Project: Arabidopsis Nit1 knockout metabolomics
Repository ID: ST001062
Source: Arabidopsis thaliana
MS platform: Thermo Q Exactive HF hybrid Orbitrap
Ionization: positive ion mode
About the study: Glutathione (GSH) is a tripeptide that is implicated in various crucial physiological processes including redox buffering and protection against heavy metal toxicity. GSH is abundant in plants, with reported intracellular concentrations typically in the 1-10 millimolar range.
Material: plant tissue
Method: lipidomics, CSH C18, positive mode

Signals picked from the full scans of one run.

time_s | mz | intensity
28 | 285.110 | 3.0e6
28 | 264.181 | 2.5e6
28 | 229.144 | 2.3e6
28 | 240.082 | 2.3e6
28 | 353.135 | 2.3e6
28 | 247.154 | 2.0e6
28 | 235.181 | 1.3e6
28 | 813.259 | 1.1e6
28 | 543.315 | 1.1e6
28 | 201.066 | 9.3e5
28 | 198.149 | 7.9e5
28 | 191.082 | 7.9e5
28 | 292.212 | 6.8e5
28 | 289.231 | 6.0e5
28 | 138.128 | 5.7e5
28 | 269.136 | 5.2e5
28 | 265.104 | 4.3e5
28 | 355.064 | 3.3e6
28 | 381.166 | 2.4e6
28 | 258.134 | 1.9e6
28 | 200.018 | 1.2e6
28 | 279.063 | 1.1e6
28 | 247.184 | 1.1e6
28 | 144.048 | 9.7e5
28 | 182.027 | 9.5e5
28 | 561.137 | 7.6e5
28 | 185.117 | 7.2e5
28 | 176.147 | 6.6e5
28 | 244.155 | 6.0e5
28 | 217.988 | 5.8e5
28 | 311.183 | 4.9e5
29 | 205.097 | 1.2e6
29 | 167.107 | 9.9e5
29 | 200.128 | 9.4e5
29 | 212.092 | 9.3e5
29 | 286.165 | 7.7e5
29 | 300.157 | 7.6e5
29 | 283.154 | 6.1e5
29 | 307.260 | 6.0e5
29 | 265.141 | 5.1e5
29 | 235.148 | 5.1e5
29 | 214.144 | 4.5e5
29 | 199.144 | 4.2e5
29 | 236.113 | 4.7e6
29 | 251.186 | 3.7e6
29 | 237.109 | 3.6e6
29 | 128.053 | 2.5e6
29 | 217.107 | 2.4e6
29 | 242.175 | 2.0e6
29 | 239.128 | 1.9e6
29 | 159.065 | 1.4e6
29 | 212.165 | 1.3e6
29 | 230.175 | 1.3e6
29 | 396.223 | 1.1e6
29 | 257.042 | 9.9e5
29 | 179.107 | 9.0e5
29 | 193.050 | 9.0e5
29 | 234.134 | 8.8e5
29 | 230.007 | 8.5e5
29 | 277.084 | 8.3e5
29 | 265.084 | 8.0e5
29 | 133.068 | 7.7e5
29 | 256.155 | 7.4e5
29 | 284.186 | 6.8e5
29 | 214.033 | 5.1e5
29 | 272.186 | 5.0e5
29 | 209.201 | 2.9e6
29 | 200.165 | 1.8e6
29 | 184.133 | 7.2e5
29 | 152.071 | 7.1e5
29 | 180.066 | 7.0e5
29 | 209.117 | 6.2e5
30 | 216.196 | 4.3e6
30 | 181.122 | 9.1e5
30 | 254.152 | 6.3e5
30 | 144.982 | 5.5e5
30 | 306.191 | 4.3e5
30 | 309.227 | 1.3e6
30 | 183.078 | 9.5e5
30 | 168.102 | 8.4e5
30 | 326.254 | 5.7e5
31 | 282.147 | 3.4e6
31 | 266.173 | 2.3e6
31 | 207.159 | 1.9e6
31 | 180.160 | 1.1e6
31 | 154.123 | 1.0e6
31 | 211.133 | 8.2e5
31 | 251.125 | 7.8e5
31 | 224.186 | 5.9e5
31 | 180.175 | 4.8e5
31 | 227.128 | 1.3e6
31 | 298.178 | 9.9e5
31 | 246.170 | 8.0e5
31 | 282.204 | 6.3e5
31 | 215.139 | 4.5e5
31 | 151.112 | 4.4e5
32 | 230.212 | 3.4e6
32 | 214.180 | 1.1e6
32 | 243.207 | 8.2e5
32 | 348.275 | 6.2e5
